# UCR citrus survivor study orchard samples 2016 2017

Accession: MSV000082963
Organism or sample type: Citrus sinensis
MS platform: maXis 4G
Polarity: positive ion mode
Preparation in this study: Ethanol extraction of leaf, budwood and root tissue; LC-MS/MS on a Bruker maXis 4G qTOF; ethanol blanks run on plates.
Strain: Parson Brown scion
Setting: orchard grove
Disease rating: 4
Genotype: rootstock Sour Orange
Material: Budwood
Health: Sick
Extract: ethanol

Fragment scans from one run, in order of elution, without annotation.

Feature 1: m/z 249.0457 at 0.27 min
ProductMz = 104.106 105.111 129.002 130.002 133.063 144.019 144.102 147.012 148.057 161.002 161.033 162.033 170.018 171.012 171.059 189.022 190.041 191.038 207.042 208.036 215.048 215.059 216.076 219.032 230.113 231.060 247.175 247.203 249.044
I = 100 34 12 5 7 5 15 14 6 6 5 8 5 6 6 6 4 6 5 12 4 7 7 6 5 7 5 9 18

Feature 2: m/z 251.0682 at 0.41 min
ProductMz = 112.017 130.035 167.982 169.012 181.042 185.022 185.962 191.057 195.995 198.959 204.027 216.949 217.060 226.964 230.080 234.944 235.960 238.003 241.021 244.202 245.057 246.206 251.072
I = 8 9 11 11 8 7 10 11 7 7 5 11 6 7 7 21 7 12 5 11 12 11 100

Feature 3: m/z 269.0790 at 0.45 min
ProductMz = 84.958 85.101 102.969 105.032 133.064 136.061 137.057 161.013 169.021 188.235 193.030 216.966 231.980 251.071 264.917 267.099
I = 9 10 7 8 5 100 7 6 9 6 7 13 8 9 8 5

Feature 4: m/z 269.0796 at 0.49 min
ProductMz = 85.011 116.015 119.028 130.078 136.063 140.959 145.000 163.145 180.952 185.189 199.950 209.005 216.963 217.984 234.039 247.026 251.062 267.042
I = 7 9 5 4 100 7 6 5 7 5 6 6 6 7 8 6 4 5

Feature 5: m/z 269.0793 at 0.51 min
ProductMz = 136.061 137.065 145.047 251.050
I = 100 14 4 5

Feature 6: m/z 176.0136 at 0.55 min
ProductMz = 106.992 114.972 119.019 122.013 129.976 134.945 150.017 153.957 156.961 157.998 163.061 170.045 170.107 170.965 174.051 176.016
I = 36 36 42 19 22 50 80 41 36 37 39 44 53 59 41 100

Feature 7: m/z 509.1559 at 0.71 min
ProductMz = 95.012 131.940 144.104 161.059 163.046 171.060 177.050 179.061 201.051 205.054 231.060 251.072 260.099 270.087 281.079 282.085 299.058 299.090 304.982 343.819 355.795 362.839 369.278 388.884 397.012 400.288 413.990 427.109 431.481 435.776 442.844 446.798 448.768 464.832 504.983 509.163
I = 9 11 12 9 10 13 24 12 15 9 11 53 9 9 100 15 11 30 12 12 10 15 9 13 12 11 17 9 9 11 12 12 11 12 9 12

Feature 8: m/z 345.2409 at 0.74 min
ProductMz = 81.030 93.068 121.104 125.037 125.061 126.063 138.049 139.060 163.146 169.064 198.983 216.983 220.882 221.039 227.139 243.176 253.943 257.056 260.991 261.182 264.987 266.909 269.079 273.069 282.907 285.123 297.871 313.927 320.900 321.873 322.000 327.160 335.043 335.077 340.977 345.240
I = 66 17 19 21 65 24 18 15 23 19 15 21 26 20 19 100 32 20 36 19 23 15 33 17 17 18 15 17 30 19 19 35 29 23 19 74

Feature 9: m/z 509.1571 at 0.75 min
ProductMz = 158.974 167.049 177.052 200.038 215.080 230.059 242.013 251.073 253.071 253.999 269.075 270.075 281.022 281.079 281.137 282.060 282.084 282.288 299.075 300.100 308.910 321.888 322.099 324.041 345.140 352.707 352.919 359.432 359.876 366.026 384.813 424.336 427.841 455.825 463.081 473.014
I = 8 11 9 6 5 8 7 28 7 9 23 9 7 100 13 11 18 6 18 17 7 7 16 8 8 8 5 7 9 10 7 13 7 11 6 7

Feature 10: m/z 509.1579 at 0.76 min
ProductMz = 145.028 150.086 199.988 231.060 234.995 244.909 251.062 252.066 259.096 260.107 261.099 266.113 269.077 271.059 281.024 281.081 281.228 282.084 292.080 299.089 299.183 300.079 311.083 323.087 336.780 360.816 397.065 423.867 432.786 446.870 463.832 471.804 479.948 480.033 485.166 498.497
I = 6 5 6 8 10 6 25 9 10 9 7 5 23 5 4 100 8 22 12 34 10 6 6 7 5 9 5 7 6 6 7 5 5 5 9 9

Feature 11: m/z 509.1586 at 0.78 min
ProductMz = 107.084 137.132 165.055 177.051 179.077 198.013 204.807 251.068 252.074 259.101 269.030 269.078 272.884 281.082 282.080 283.081 293.927 294.951 299.089 315.967 322.109 352.861 352.882 352.933 366.845 382.882 410.240 421.425 430.986 438.827 448.857 452.289 463.338 465.705 474.795 476.812
I = 11 10 5 17 8 11 8 64 16 8 5 62 7 100 21 14 7 12 89 11 12 8 8 5 7 8 9 7 11 11 8 8 5 6 7 5

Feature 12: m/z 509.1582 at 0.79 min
ProductMz = 237.037 246.099 251.066 252.070 270.089 280.112 281.079 281.854 281.878 281.938 282.086 283.223 299.092 300.058 300.098 302.324 343.007 347.846 359.129 364.082 378.946 385.982 387.893 413.295 418.027 433.831 450.720 452.743 463.793
I = 7 7 45 6 10 8 100 5 6 7 33 7 58 6 15 6 6 9 7 5 5 9 8 9 8 7 7 7 6

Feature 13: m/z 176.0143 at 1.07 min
ProductMz = 97.004 102.946 125.004 138.031 150.016 152.949 156.963 158.006 159.001 167.037 170.973 176.014
I = 43 21 100 43 91 43 84 76 66 69 72 41

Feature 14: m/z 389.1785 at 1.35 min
ProductMz = 83.050 91.052 117.035 128.069 133.026 133.104 137.045 142.078 145.028 147.045 149.017 176.947 177.055 178.060 184.039 187.061 203.051 229.089 231.058 246.041 279.071 288.013 297.083 310.973 312.979 314.126 318.093 324.111 325.030 343.103 366.075 367.950 387.092 387.136 387.168 389.178
I = 2 2 2 2 2 2 2 1 6 3 1 3 34 4 2 2 2 3 2 2 3 2 3 2 2 2 2 2 2 2 1 2 11 2 4 100

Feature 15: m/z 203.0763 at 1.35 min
ProductMz = 77.042 91.052 98.975 114.973 115.039 128.024 134.997 146.959 150.968 157.020 158.002 158.988 159.002 159.114 160.022 162.035 163.061 168.057 169.020 170.999 171.027 172.029 177.051 184.968 185.059 188.026 188.071 189.039 191.067 192.057 193.029 193.064 194.011 194.069 199.062 203.078
I = 17 17 10 11 9 9 8 8 9 12 8 9 11 8 14 7 11 13 10 8 13 11 9 9 10 7 9 13 13 6 12 8 15 11 9 100

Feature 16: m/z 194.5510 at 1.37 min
ProductMz = 98.975 110.010 115.040 116.999 124.965 128.020 128.064 130.927 135.044 136.001 140.988 144.007 144.970 146.033 146.990 152.032 153.057 155.089 158.969 160.008 161.036 162.018 162.993 170.046 171.022 172.022 177.006 177.129 178.016 179.049 182.046 182.162 183.039 183.055 185.061 192.048
I = 35 12 10 11 10 20 11 10 17 9 10 20 10 15 8 14 22 10 12 9 12 17 9 26 69 13 24 12 10 12 13 9 21 18 10 100

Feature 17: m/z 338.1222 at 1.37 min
ProductMz = 85.024 97.019 105.034 116.075 133.103 139.070 159.061 176.073 177.008 185.071 198.970 200.045 203.181 205.073 206.036 213.057 216.105 227.930 230.057 238.016 238.998 255.999 256.027 272.062 279.071 284.102 294.094 296.022 297.094 324.117 329.079 330.155 332.947 336.089 336.144 338.119
I = 14 11 43 12 15 12 13 71 19 12 12 18 15 21 11 13 13 13 17 15 10 11 11 16 15 13 15 13 17 13 22 12 11 12 19 100

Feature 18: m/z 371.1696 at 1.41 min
ProductMz = 107.089 113.096 121.064 145.100 146.055 147.022 149.057 149.091 151.112 170.986 171.134 177.052 182.997 209.111 223.977 225.007 229.074 233.083 241.053 253.103 258.084 271.093 279.083 285.113 292.006 304.026 327.094 327.154 328.164 336.882 340.923 349.940 366.054 369.115 369.155 371.169
I = 10 12 9 12 11 10 18 9 10 9 10 35 11 9 11 11 10 12 17 14 10 15 11 10 11 10 11 19 12 13 10 14 11 11 17 100

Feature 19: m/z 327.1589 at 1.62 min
ProductMz = 91.053 127.038 146.064 152.085 154.076 156.087 161.059 177.056 177.095 188.040 226.066 229.048 239.071 240.090 241.048 253.085 255.062 257.114 259.108 262.064 268.160 269.005 271.044 271.066 271.102 275.058 283.112 285.079 285.115 285.706 287.011 291.088 295.135 297.113 308.136 327.164
I = 5 5 7 5 5 6 5 11 7 8 6 9 29 6 7 8 6 6 6 7 6 6 7 5 21 6 9 6 15 5 6 8 6 26 7 100

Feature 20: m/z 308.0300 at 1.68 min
ProductMz = 105.033 127.042 143.000 145.029 162.057 168.077 174.964 177.053 188.073 189.113 207.059 218.084 225.053 232.094 233.919 244.061 246.112 247.117 248.045 251.074 255.091 257.286 260.131 265.110 267.005 269.139 275.856 282.975 287.976 288.126 292.014 306.071 306.135 308.031
I = 5 7 4 7 8 5 5 12 10 5 5 25 7 5 7 7 18 18 9 6 6 5 6 6 5 7 5 4 7 7 5 5 100 6

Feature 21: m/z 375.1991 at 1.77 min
ProductMz = 105.035 105.070 108.019 116.968 124.077 143.005 164.061 173.160 175.034 175.079 177.054 187.095 193.159 194.130 195.026 213.051 213.086 230.897 237.092 249.095 250.164 259.079 265.098 272.021 276.935 278.090 305.016 305.083 307.036 312.931 335.868 354.871 373.127 373.153 373.183 375.198
I = 10 8 7 6 10 5 10 8 7 7 11 6 5 6 6 8 9 6 9 8 6 8 8 9 8 6 6 16 6 5 7 7 7 5 24 100

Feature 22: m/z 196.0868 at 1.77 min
ProductMz = 124.038 133.033 152.030 153.069 156.984 161.038 170.040 172.963 173.131 174.974 177.037 177.056 179.042 184.970 193.058
I = 12 5 12 12 12 88 100 5 15 30 6 10 20 12 74

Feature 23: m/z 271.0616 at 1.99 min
ProductMz = 120.079 144.078 146.062 147.064 153.144 162.090 172.077 188.067 189.083 190.086 193.126 202.088 206.039 206.084 207.084 208.088 217.211 220.064 224.111 226.089 228.058 230.073 234.081 238.050 238.073 240.056 246.044 248.081 249.070 252.090 253.088 254.103 256.135 257.064 264.050 271.061
I = 100 22 13 10 9 15 27 10 14 12 10 80 8 44 14 10 8 14 13 26 9 9 12 10 29 27 22 10 13 46 16 10 51 17 17 80

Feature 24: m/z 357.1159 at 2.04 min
ProductMz = 84.083 131.053 136.972 137.062 145.068 161.010 170.026 174.035 189.036 197.118 205.069 230.933 234.067 235.081 237.094 250.067 251.016 255.055 267.053 271.110 278.045 279.107 281.934 283.028 284.084 304.046 307.098 313.134 313.742 314.845 317.044 331.339 334.018 347.023 355.275 357.116
I = 4 3 3 4 4 3 4 3 4 12 3 3 2 2 3 3 3 3 4 3 3 3 4 3 3 5 3 11 3 3 2 3 6 3 5 100

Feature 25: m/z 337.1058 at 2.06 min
ProductMz = 86.094 115.089 116.985 125.096 149.058 151.034 163.037 165.091 171.023 177.005 182.000 192.075 211.024 216.064 229.090 247.042 266.054 267.045 272.068 274.051 278.039 281.032 281.060 294.057 294.917 296.070 305.088 307.062 309.918 312.927 314.083 325.099 326.111 332.124 335.177 337.105
I = 5 7 6 6 5 8 11 7 7 16 6 7 5 7 5 5 7 8 39 5 6 9 18 6 6 7 9 7 6 5 13 16 6 6 7 100

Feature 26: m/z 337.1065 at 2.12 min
ProductMz = 111.043 145.100 153.088 165.057 175.038 177.054 203.078 206.026 206.082 211.107 213.038 216.098 229.082 235.039 253.058 253.102 257.070 259.102 261.925 266.063 272.058 276.897 279.098 281.057 287.079 290.088 294.923 296.904 299.073 307.066 312.034 313.998 317.056 325.096 335.073 337.105
I = 4 7 6 5 5 11 5 7 6 6 5 7 10 4 7 5 6 6 7 5 4 5 4 7 6 7 5 4 7 6 5 6 5 6 5 100

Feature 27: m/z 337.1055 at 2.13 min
ProductMz = 87.041 91.051 109.025 127.045 140.052 152.971 157.990 165.161 176.043 180.078 182.056 184.974 187.106 208.950 209.049 209.994 213.042 218.049 221.967 225.042 231.054 232.063 241.047 261.077 263.032 265.081 272.064 276.048 287.077 288.983 293.069 294.922 325.112 334.982 335.108 337.105
I = 5 13 13 12 5 5 5 6 4 4 5 4 4 6 10 5 6 5 6 7 7 5 5 5 5 9 6 5 5 8 5 9 6 7 6 100

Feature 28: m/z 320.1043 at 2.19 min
ProductMz = 84.046 98.976 110.970 115.039 146.060 157.031 166.041 167.075 168.060 169.083 175.969 177.008 177.059 181.091 194.069 203.069 211.036 221.046 222.023 229.058 231.918 244.001 249.114 250.116 252.074 257.965 259.103 266.951 281.078 282.088 287.072 287.146 291.067 303.100 305.086 320.101
I = 11 18 13 13 11 12 11 25 15 14 12 19 19 15 14 15 16 15 13 12 15 12 31 17 14 13 22 13 38 18 15 13 15 21 20 100

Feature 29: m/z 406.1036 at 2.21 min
ProductMz = 85.027 97.026 103.038 109.028 111.079 136.063 142.092 145.047 153.017 153.035 161.103 165.089 175.083 175.145 177.057 195.052 207.071 233.019 254.783 255.126 260.088 287.011 293.075 305.039 310.388 320.105 332.070 348.322 359.041 360.049 375.133 377.051 386.106 397.103 404.321 406.106
I = 17 17 13 11 11 8 8 22 9 12 10 10 11 8 11 8 8 9 11 10 9 15 10 8 9 21 12 8 8 11 11 14 17 10 8 100

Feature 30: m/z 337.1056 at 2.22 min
ProductMz = 81.033 99.084 120.083 159.116 164.986 167.072 176.012 177.055 178.033 195.081 197.129 199.254 203.166 204.061 228.974 236.089 245.036 276.913 279.057 281.083 290.069 292.972 294.912 296.079 296.329 305.107 312.020 312.896 312.930 318.895 320.924 321.116 325.998 326.129 328.658 337.107
I = 5 7 6 6 5 9 6 5 5 5 9 6 5 7 5 5 7 5 5 5 5 5 9 5 7 6 6 6 9 5 5 8 6 5 6 100

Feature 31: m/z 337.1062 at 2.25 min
ProductMz = 81.036 118.044 137.058 139.042 145.025 147.037 150.090 177.010 177.053 185.042 187.032 197.093 199.999 201.010 203.177 207.078 214.084 226.098 229.086 231.050 237.021 239.085 241.080 281.086 292.079 294.880 294.918 295.033 295.925 308.913 312.928 315.099 316.109 329.092 331.212 337.102
I = 5 4 4 5 5 5 4 3 4 10 4 4 5 5 5 6 11 6 7 6 4 4 6 5 7 3 6 6 4 4 4 5 5 4 5 100

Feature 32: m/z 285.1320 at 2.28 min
ProductMz = 97.028 121.069 135.114 153.088 162.998 167.980 174.973 177.052 187.005 187.061 197.085 210.091 212.069 217.204 225.107 228.060 230.085 235.953 237.074 239.150 240.063 241.063 242.199 244.932 248.121 249.157 254.036 258.057 263.918 264.924 272.092 272.852 275.072 285.132
I = 4 5 3 5 4 6 3 2 3 5 3 2 3 4 5 3 3 3 7 3 4 2 2 3 4 6 4 5 6 3 7 2 4 100

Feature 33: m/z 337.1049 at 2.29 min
ProductMz = 89.051 103.037 134.106 145.011 153.126 169.076 177.010 177.057 183.053 183.104 187.076 187.143 207.068 208.914 229.075 239.948 256.018 262.082 269.106 275.022 276.004 278.204 281.143 290.954 294.050 294.919 301.152 305.109 308.126 309.121 314.109 315.106 321.072 326.117 329.118 337.103
I = 5 4 4 4 5 4 9 9 5 5 5 4 20 5 4 4 4 4 8 4 5 4 5 4 5 9 5 11 4 4 5 4 4 4 5 100

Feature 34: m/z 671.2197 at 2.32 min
ProductMz = 175.039 177.054 207.065 208.071 345.244 347.077 351.109 369.121
I = 18 13 100 10 6 7 6 14

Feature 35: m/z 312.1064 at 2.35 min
ProductMz = 98.974 99.044 120.080 133.067 147.042 149.059 149.100 151.039 158.990 167.068 168.041 174.046 177.009 177.052 198.055 198.995 200.041 207.062 209.060 210.076 215.064 219.022 219.174 223.259 228.029 230.046 240.081 241.064 249.088 252.082 282.099 288.104 294.195 303.092 304.109 312.105
I = 12 12 9 12 6 11 6 8 10 21 5 5 20 9 7 6 6 9 8 6 7 6 7 6 10 6 15 7 9 12 9 5 6 9 6 100

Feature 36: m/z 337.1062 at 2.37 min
ProductMz = 121.025 160.080 162.069 163.128 167.074 171.006 175.037 175.151 177.055 178.911 188.069 189.996 205.096 207.062 227.033 236.983 242.058 242.926 243.012 255.044 257.133 258.094 258.896 265.054 283.034 294.106 295.908 296.910 299.085 308.865 312.931 322.177 331.105 332.393 333.759 337.106
I = 7 6 5 4 4 5 8 5 11 4 6 4 7 8 4 5 5 5 11 7 8 6 8 7 7 6 6 7 5 4 8 4 7 7 5 100

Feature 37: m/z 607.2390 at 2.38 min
ProductMz = 78.049 118.040 129.101 161.129 162.094 168.065 177.057 190.100 207.070 223.063 243.071 256.904 285.137 288.088 289.084 301.074 303.042 306.067 337.116 345.240 346.241 349.138 350.143 354.084 374.112 386.089 413.150 453.122 455.084 542.301 550.101 598.150 601.663 604.230 605.224 607.235
I = 6 5 5 5 5 4 36 5 12 4 4 5 9 5 5 5 10 5 7 6 8 13 7 6 5 4 4 6 5 4 4 5 5 13 12 100

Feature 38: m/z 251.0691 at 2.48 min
ProductMz = 85.029 93.067 105.016 110.032 110.978 123.120 128.047 144.064 146.026 155.980 170.965 181.037 185.972 188.988 194.947 195.978 204.936 208.922 209.956 211.095 220.083 220.758 229.034 234.939 236.015 237.053 238.111 243.088 251.071
I = 18 9 5 13 7 10 12 14 10 7 7 12 8 7 10 5 7 12 8 14 14 5 11 7 5 14 16 10 100

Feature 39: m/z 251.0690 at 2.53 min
ProductMz = 97.027 129.046 129.072 130.073 135.116 137.062 151.037 154.129 156.057 158.998 160.086 162.099 169.073 171.028 172.086 173.019 174.191 175.048 182.028 187.081 191.939 201.093 204.106 216.927 218.062 220.069 229.075 234.955 235.946 238.078 243.128 247.858 248.938 249.033 249.104 251.067
I = 9 8 10 23 11 9 10 8 10 13 9 8 13 12 9 15 9 16 9 10 13 8 8 9 12 12 10 24 10 13 13 13 12 9 13 100

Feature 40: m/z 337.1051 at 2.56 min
ProductMz = 134.072 137.060 145.029 149.023 157.045 163.120 165.982 177.056 181.039 187.073 195.023 203.184 205.089 227.075 239.025 240.974 269.218 272.163 276.051 276.902 287.093 294.297 295.052 296.101 296.930 311.076 312.927 313.935 314.934 317.090 321.025 326.923 328.064 331.190 335.075 337.110
I = 8 24 17 8 7 17 9 16 13 9 11 8 9 8 12 8 9 12 7 11 10 11 11 25 8 12 16 7 10 9 12 8 7 9 19 100
